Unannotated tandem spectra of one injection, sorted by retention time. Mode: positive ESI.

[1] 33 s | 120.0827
M/Z,abundance
91.0528,18
92.0573,9
101.0423,4
102.0458,17
103.0544,100
104.0579,21
117.0577,3
118.0660,14
120.0794,19

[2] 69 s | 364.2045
M/Z,abundance
102.0559,35
110.0706,84
120.0811,38
127.1248,100
136.0757,34
140.0687,60
142.0500,42
142.0851,54
144.0787,32
146.0595,33
152.1090,34
153.0663,34
156.0763,35
158.0834,52
164.1051,33
167.0861,40
168.0664,35
169.1358,40
178.1339,46
182.1189,36
184.0445,40
184.0734,41
185.0891,30
186.0886,29
188.0717,65
197.1271,62
198.1323,31
199.1045,31
199.1452,31
200.1262,35
203.1046,65
212.0732,29
213.0841,47
217.1326,38
243.1303,46
281.1485,59

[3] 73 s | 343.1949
M/Z,abundance
110.0720,20
112.0768,21
116.0696,18
119.0495,15
119.0743,12
129.1049,14
130.0628,12
132.0788,18
133.0408,16
136.0749,100
137.0795,15
141.1018,15
145.0145,15
155.0812,25
155.1159,14
156.0771,14
163.0248,14
163.0823,16
165.0520,15
167.0811,16
175.1049,16
175.1119,17
183.1103,26
185.0925,28
189.0983,17
190.1079,13
191.0755,15
196.0636,17
198.0727,14
200.1375,16
229.1534,23
239.1386,23
267.1308,28
282.1197,15
284.1390,25
309.1438,24

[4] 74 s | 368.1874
M/Z,abundance
108.0539,38
110.0719,75
114.0936,33
120.0806,98
130.0873,31
135.0406,34
136.0417,33
136.0762,75
138.0625,30
142.0471,38
143.0847,30
144.0804,36
145.0836,31
146.0621,34
156.0795,34
159.0914,32
159.1115,84
164.0802,64
165.0755,66
166.0626,31
166.0864,44
169.1340,35
173.0940,33
178.1316,100
182.0829,31
186.0847,34
188.0687,62
194.0724,32
209.1037,87
222.0819,30
230.0818,33
251.1415,30
267.1463,39
279.1441,34
289.1267,34
366.1517,38

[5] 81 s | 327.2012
M/Z,abundance
95.0603,13
114.0660,11
116.0729,11
120.0817,10
129.1020,21
130.0851,10
132.0765,9
136.0714,11
139.0899,9
152.1154,15
154.0459,10
157.1089,9
158.0983,11
174.0527,9
175.1186,9
180.1126,100
181.1156,20
182.0847,12
182.1252,12
187.1450,10
197.1318,12
198.1235,42
210.0851,8
213.1187,29
214.1187,9
217.1300,10
223.0751,8
226.1210,10
229.1521,10
239.1114,12
243.1448,29
267.1104,9
272.1203,17
282.1775,12
283.1666,8
327.2049,14

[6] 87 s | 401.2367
M/Z,abundance
110.0702,12
115.0865,5
132.0788,5
151.0724,4
156.0765,4
158.0839,7
159.0792,5
163.0910,4
164.0768,5
165.0684,5
168.0346,4
171.1131,5
173.0930,10
173.1275,8
175.1148,5
176.1066,4
178.0534,7
187.1073,100
187.1441,39
188.1108,7
192.1019,4
194.0819,5
197.1291,4
201.1264,5
203.1227,4
213.1233,7
215.1365,9
217.1157,10
241.1553,7
253.1269,5
259.1317,6
261.1053,4
275.1927,5
286.1863,4
329.1865,4
399.2153,6

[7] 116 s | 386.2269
M/Z,abundance
97.0309,16
110.0712,41
114.0661,21
120.0829,19
126.0574,20
127.1219,23
129.1011,26
132.0829,29
143.0560,17
143.1193,20
151.0605,17
156.0766,48
162.0517,45
165.0539,15
166.0996,39
171.0698,16
173.1278,23
178.0551,15
180.0999,21
182.0878,16
189.1192,15
196.1007,23
210.1049,18
212.1065,18
229.1320,19
229.1555,17
257.1071,15
265.1240,19
272.8369,16
292.1164,29
300.1670,20
318.0854,17
340.2225,56
350.1291,15
384.1528,24
386.2266,100

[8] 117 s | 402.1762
M/Z,abundance
109.0410,27
110.0711,63
120.0794,20
136.0526,32
136.0774,34
137.0809,25
142.0816,23
148.0504,42
154.0574,21
156.0772,40
160.0753,21
164.0796,52
165.0771,100
167.0672,26
170.1023,21
182.0797,25
185.0623,23
187.1095,23
192.0804,25
193.0688,21
208.1072,24
209.1030,61
210.1033,26
215.1357,21
225.1210,24
229.1546,42
230.0820,20
230.1386,22
241.1245,22
245.0915,29
246.0056,19
255.1184,23
301.1302,35
313.1288,38
324.1262,20
358.2072,20

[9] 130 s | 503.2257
M/Z,abundance
110.0720,16
120.0790,26
129.1007,19
132.1058,16
136.0746,100
137.0822,29
164.0801,25
165.0761,80
173.1239,22
192.0780,16
193.0746,17
195.0832,17
209.1022,69
215.1392,22
228.0910,23
229.1535,37
237.1004,22
239.1124,29
244.1651,19
245.1793,16
255.1221,54
263.1360,21
267.1277,26
270.0977,17
273.1353,17
278.0800,17
279.1361,18
280.1074,17
284.1211,19
295.1194,17
295.1651,36
311.1525,16
312.1420,16
385.1549,16
459.1950,17
503.2241,19

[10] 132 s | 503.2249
M/Z,abundance
110.0712,30
122.0678,14
136.0504,17
136.0751,100
137.0817,19
148.0922,17
159.0922,14
164.0832,13
165.0771,70
166.0819,13
168.0667,15
173.1286,16
176.0473,13
181.1046,15
193.0680,16
209.1009,78
211.1192,16
213.0954,15
215.1351,25
229.1563,17
230.0451,18
239.0763,16
239.1129,12
255.1220,31
258.1078,18
263.1403,13
267.1277,15
273.1219,13
295.1197,21
295.1635,32
296.1683,27
311.1630,12
312.1458,14
315.9689,14
340.1414,17
344.1738,12

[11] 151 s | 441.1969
M/Z,abundance
94.0641,30
110.0680,54
111.0533,29
116.0691,30
120.0782,100
130.0464,30
136.0763,65
152.0700,36
156.0731,37
157.0980,36
157.1353,31
163.0871,28
166.0959,37
177.0658,34
186.1062,33
196.1120,34
198.0892,31
201.1216,30
210.0789,36
210.1021,32
213.1461,28
215.1370,47
221.1349,30
236.1249,28
246.1156,28
262.1320,31
264.1200,28
272.1672,29
278.1102,31
286.1198,33
322.1704,30
357.2197,29
387.1167,31
393.1281,31
424.2582,28
431.2058,31

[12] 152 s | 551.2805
M/Z,abundance
102.0526,25
110.0672,24
116.0681,28
120.0818,59
136.0753,30
159.0752,32
164.1080,24
170.0433,26
173.1259,22
180.1004,21
185.1018,20
186.0854,27
186.1222,20
187.0699,36
204.1015,35
212.1074,22
216.0984,51
217.0794,24
219.1485,100
231.1176,28
240.1134,20
241.0403,21
242.1093,22
245.1051,20
247.1432,69
258.1442,23
269.0970,38
288.1211,28
289.1192,33
297.1522,21
305.1434,31
319.0753,21
330.1098,36
343.1453,23
348.1925,28
482.2022,20

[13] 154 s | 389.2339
M/Z,abundance
110.0685,48
112.0379,33
116.0698,46
120.0825,62
128.0703,33
129.1032,71
130.0673,54
130.0823,34
131.0811,100
136.0760,53
141.0661,55
141.1030,33
142.0676,36
150.0569,44
156.0772,34
158.1132,41
159.0785,62
159.1124,47
162.0274,47
173.1287,39
181.0987,43
183.0819,36
187.1430,42
194.1225,37
197.1289,52
205.0948,44
215.1378,89
224.1065,35
230.0888,40
231.0697,33
231.1669,65
246.1338,45
247.1087,50
255.1453,58
272.1765,40
372.1441,39

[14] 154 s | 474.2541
M/Z,abundance
116.0722,11
120.0825,19
129.1022,43
132.0998,12
136.0750,15
143.1161,9
148.0668,9
157.0638,9
157.0966,31
159.1110,14
179.0907,17
183.1072,9
184.0933,8
201.1235,100
202.1273,11
205.0876,9
209.0580,9
210.0950,8
212.1226,9
215.1366,17
217.0818,11
229.1172,47
229.1558,17
230.1196,12
239.1098,10
240.1314,9
244.0902,14
269.1205,8
274.0839,9
281.1387,16
286.1377,41
287.1358,10
309.1413,9
314.1663,11
363.1875,9
408.1612,9

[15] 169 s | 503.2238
M/Z,abundance
108.0578,16
120.0795,16
129.1011,26
130.0846,11
136.0746,15
137.0803,11
155.0818,14
164.0832,30
165.0771,67
166.0839,11
167.0850,13
189.0887,10
192.0762,19
193.0692,18
193.1043,11
197.1302,10
209.1015,100
210.1017,11
215.1380,18
227.1143,11
229.0896,10
237.0974,14
243.1298,10
254.1477,10
255.1206,29
256.1296,13
258.1138,11
258.1416,17
267.1267,31
295.1204,16
311.1508,23
312.1395,14
323.1134,17
324.1176,11
339.1422,11
503.2245,12

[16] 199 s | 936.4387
M/Z,abundance
126.0545,68
138.0549,21
143.0693,18
159.0922,85
159.1099,62
168.0666,19
175.1207,25
187.1077,52
204.0864,97
205.0929,23
242.1242,20
246.1552,33
260.1388,63
270.1417,42
288.1532,70
289.1508,18
347.2021,100
348.2045,14
350.1384,23
375.1694,15
429.2124,19
446.2697,31
456.2216,29
457.2216,17
486.2216,25
561.2649,14
617.7907,14
672.2934,19
719.3311,20
719.8428,15
752.8560,20
763.3936,44
769.8491,16
862.9086,60
863.4108,17
863.9087,26

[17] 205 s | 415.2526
M/Z,abundance
107.0492,41
110.0700,59
112.0865,43
115.0513,39
116.0709,40
120.0805,94
127.0464,35
129.1033,100
130.0859,42
136.0757,57
148.1122,36
159.0917,82
159.1136,72
166.0837,82
173.1270,42
175.1184,44
176.1092,33
179.1166,40
180.1002,36
185.0916,37
185.1656,72
186.1208,67
187.0805,37
187.1064,76
199.0908,37
202.0982,43
203.1427,36
212.0995,34
215.1362,93
229.1562,55
230.1569,40
231.1085,51
237.0845,36
239.0863,39
240.1360,41
256.1070,57

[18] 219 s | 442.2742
M/Z,abundance
107.0500,10
149.0606,5
205.1349,17
206.1198,100
207.1221,12
220.1349,7
223.1454,4
276.2086,10
277.1935,12
294.2196,9
425.2470,7
442.2735,29

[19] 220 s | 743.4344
M/Z,abundance
130.0521,7
136.0786,8
141.1035,8
147.0771,25
158.0922,7
169.0974,18
186.1227,9
197.1305,20
199.1481,8
201.1263,7
211.1463,11
213.1223,9
215.1396,22
229.1558,12
230.1165,11
248.1255,29
249.1285,7
252.1341,12
258.1589,7
270.1488,32
310.2141,11
328.1132,8
398.2025,17
416.2160,100
416.3029,11
417.2191,21
418.2150,9
442.2717,21
484.2772,9
499.3391,7
528.3093,9
529.3046,12
597.3615,8
615.8005,11
725.4163,10
743.4291,22

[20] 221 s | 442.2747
M/Z,abundance
107.0500,14
149.0605,5
205.1350,17
206.1196,100
207.1222,13
220.1346,7
223.1455,4
276.2088,9
277.1936,12
294.2197,8
425.2459,7
442.2734,22

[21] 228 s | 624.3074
M/Z,abundance
136.0771,6
181.0988,4
247.1115,17
249.1599,6
277.1544,4
348.1593,3
393.9713,5
413.9782,4
415.9739,3
455.9883,5
475.9944,6
477.9901,7
540.0076,18
541.0089,3
558.0198,7
622.0310,100

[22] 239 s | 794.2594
M/Z,abundance
120.0817,24
129.1039,22
144.1257,23
159.0895,34
177.1081,26
183.1120,24
185.0966,23
203.1083,23
213.1224,27
226.1135,42
227.1045,33
229.1494,24
243.1301,25
263.1369,30
275.1323,23
286.1421,23
318.1305,28
361.1458,22
379.1634,24
394.0880,53
401.2036,35
422.0780,27
429.2280,32
453.2743,23
470.2560,23
485.1908,24
492.2299,36
509.1095,32
531.2145,24
608.1780,23
649.1758,27
678.1710,26
695.1834,34
766.2625,22
792.3140,38
794.2612,100

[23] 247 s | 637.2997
M/Z,abundance
116.0717,5
120.0805,7
130.0876,5
132.1054,4
136.0769,5
138.0902,5
143.1126,5
156.0764,5
164.0725,5
180.1004,12
182.0784,5
185.1329,5
198.1244,5
199.1803,8
201.1217,4
211.1431,4
213.1223,10
220.0712,7
225.1266,4
229.1519,7
236.1135,6
240.1408,4
263.1367,6
273.1148,6
293.1443,4
295.1635,5
298.0833,4
303.1665,6
317.1297,4
329.1448,15
330.1505,5
333.1762,4
335.1371,100
336.1396,19
337.1348,5
341.1732,4

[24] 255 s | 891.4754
M/Z,abundance
138.0568,2
175.1130,2
180.1089,3
182.0820,2
185.0913,3
189.0866,2
193.0885,3
203.1038,2
212.1007,2
227.0993,3
229.1526,2
234.1217,2
263.1371,2
276.1255,2
280.1280,2
284.1202,2
331.1592,2
338.1600,2
340.1912,2
371.1782,2
375.2026,2
389.1712,2
394.2163,2
406.1596,2
410.1729,2
434.2014,3
453.2083,2
457.2638,7
458.2632,2
475.2678,2
482.2105,2
608.2756,2
701.7797,2
733.2774,2
871.4791,2
891.4751,100

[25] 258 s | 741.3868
M/Z,abundance
128.0693,1
129.1003,1
130.0644,1
133.0846,1
156.0776,1
159.0917,1
177.1103,2
180.1017,1
182.0788,1
197.1290,1
201.1245,1
215.1388,1
221.1350,1
221.1638,1
229.1528,1
238.1087,1
251.0991,1
255.1535,1
259.0963,1
268.1601,1
273.1702,1
279.1360,1
280.1527,1
289.1640,1
295.1438,1
303.1700,1
308.1490,1
309.1939,1
340.1571,1
345.2105,1
399.2029,1
405.1518,1
651.2990,1
738.5626,1
739.3552,1
741.3864,100

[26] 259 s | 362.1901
M/Z,abundance
99.0447,39
120.0787,46
130.0646,51
132.0810,34
152.0799,36
159.0935,55
163.0264,44
166.0860,77
167.0908,40
171.0886,36
180.1005,97
185.0671,34
185.0973,32
189.0437,35
196.1088,52
203.1012,34
207.0528,41
212.1456,40
222.1134,32
228.1102,36
230.1241,34
233.0667,83
235.1051,37
236.1027,32
238.1096,41
251.1621,45
253.1588,35
255.1316,40
260.1192,38
287.1494,42
301.1558,33
303.1142,35
337.6599,33
359.6801,90
360.1865,62
362.1898,100

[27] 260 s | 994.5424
M/Z,abundance
126.0544,4
195.1113,3
227.1744,5
324.2251,3
508.2399,3
574.2723,6
671.3219,20
672.3221,7
768.3754,100
769.3765,46
770.3798,10
771.3806,3
994.5435,18

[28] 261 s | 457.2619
M/Z,abundance
95.0586,6
116.0715,6
120.0796,6
124.0744,4
133.0862,8
136.0748,20
137.0609,4
147.1127,4
148.1138,4
154.0971,24
155.0713,4
155.1019,6
156.0581,4
164.0706,40
165.0741,9
166.0829,4
180.1016,20
187.1440,6
199.1818,5
201.1043,5
201.1251,4
228.0751,8
229.1542,8
230.1560,5
243.1247,3
245.0990,4
270.0981,4
271.0833,5
276.0827,4
301.1656,4
305.1339,4
314.0880,24
315.0891,5
332.0969,100
333.1000,15
455.2279,4

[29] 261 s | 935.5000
M/Z,abundance
99.0500,2
133.0844,3
150.0919,1
155.0686,2
159.0744,1
177.1288,1
178.1161,3
186.0911,1
200.1039,2
211.1457,1
213.0770,1
243.1186,3
287.1447,2
289.1661,2
294.1494,2
317.1765,1
332.0945,3
353.1627,2
359.1901,2
412.1513,2
445.1883,2
491.2140,1
492.2685,2
508.2238,1
525.2876,2
526.2402,2
544.2183,1
607.2438,2
614.6035,1
734.2510,2
753.2879,1
802.3618,1
857.3704,2
858.3485,1
932.3994,2
935.5012,100

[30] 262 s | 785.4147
M/Z,abundance
133.0856,1
177.1119,1
785.4149,100

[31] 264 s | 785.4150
M/Z,abundance
120.0823,1
132.0983,1
133.0849,2
134.0886,1
136.0773,1
156.0757,1
175.0982,1
177.1122,2
180.0991,1
201.1222,1
213.1213,1
215.1389,1
228.0928,1
229.1516,1
260.0825,1
287.1396,1
297.1587,1
303.1718,1
304.1708,1
305.1700,1
310.1787,1
314.1805,1
325.1940,1
339.1279,1
349.1706,1
378.1283,1
429.2097,1
459.1979,1
475.2223,1
480.1878,1
499.2581,1
501.2253,1
520.2851,1
627.7383,1
764.4382,1
785.4141,100

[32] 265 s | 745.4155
M/Z,abundance
129.1013,1
133.0844,1
177.1124,1
180.0994,1
229.1566,1
742.3867,1
743.3851,1
745.4153,100

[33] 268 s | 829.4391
M/Z,abundance
111.0439,1
133.0874,1
155.0696,1
164.0673,1
177.1114,1
180.1015,1
182.0801,1
199.0980,1
303.1698,1
825.4877,1
829.4402,100

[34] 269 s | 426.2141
M/Z,abundance
120.0810,4
124.0752,13
133.0848,4
180.1014,100
181.1053,12
303.1694,12
423.2052,3
426.2139,17

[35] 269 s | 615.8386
M/Z,abundance
101.0742,8
120.0804,24
129.1013,20
131.0820,25
133.0881,11
136.0753,11
143.1191,12
156.0738,13
159.0773,43
164.0736,13
173.1248,10
180.1040,16
181.1010,13
182.0811,18
183.1468,9
184.0964,9
185.0918,11
199.1081,10
215.1361,14
217.1332,10
226.1534,46
227.1526,10
229.1537,100
246.1099,9
268.1263,18
303.1678,8
305.1606,10
313.1836,10
325.2213,13
403.2289,9
403.7059,13
493.2786,11
513.2986,10
559.3291,15
610.3430,13
613.3423,14

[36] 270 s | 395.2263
M/Z,abundance
120.0801,3
124.0753,11
133.0854,28
138.0929,3
144.0775,8
159.0933,5
166.0896,6
177.1113,19
180.1014,100
181.1051,15
272.1265,3
303.1710,15
304.1738,6

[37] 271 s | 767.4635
M/Z,abundance
110.0669,7
120.0816,15
124.0946,6
129.1015,7
130.0824,8
133.0857,100
134.0880,8
136.0735,9
156.0751,8
173.0898,7
175.0949,7
177.1135,56
180.1005,18
181.0688,7
187.1415,6
199.1012,8
207.1155,7
217.1222,8
219.1180,7
221.0920,7
221.1384,16
222.1385,6
230.1113,7
299.1395,7
303.1700,18
305.1786,10
309.1956,8
316.1736,8
319.1146,7
337.1549,7
407.1988,8
445.2254,6
520.2709,10
543.7300,7
723.2816,6
767.4621,12

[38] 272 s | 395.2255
M/Z,abundance
124.0758,12
180.1018,100
181.1047,13
303.1699,13

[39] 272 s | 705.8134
M/Z,abundance
120.0798,55
136.0753,98
165.0534,83
166.0560,22
175.0870,22
180.1021,36
182.0804,96
201.1230,27
203.0951,18
215.1351,26
217.0961,22
229.1552,20
234.1230,100
240.1353,20
242.1126,18
245.0973,18
260.0860,32
261.0893,18
262.1187,21
264.1410,19
281.1596,19
282.1437,20
286.1414,27
295.1606,37
299.1738,20
303.1694,29
327.1656,18
331.1206,27
331.1617,19
359.1685,43
365.1563,18
410.2025,21
525.2337,41
542.2795,18
596.2703,21
703.3218,22

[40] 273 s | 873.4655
M/Z,abundance
133.0859,1
134.0884,1
155.0711,1
177.1108,1
180.1006,1
229.1541,1
292.0977,1
303.1661,1
869.5036,1
870.5114,1
873.4673,100

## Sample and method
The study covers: Homo sapiens, Rattus norvegicus
Mass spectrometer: maXis
Preparation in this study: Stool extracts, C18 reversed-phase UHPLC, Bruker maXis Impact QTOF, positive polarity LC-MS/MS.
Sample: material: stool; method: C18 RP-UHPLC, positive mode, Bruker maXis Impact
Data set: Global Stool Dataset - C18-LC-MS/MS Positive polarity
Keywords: Stool
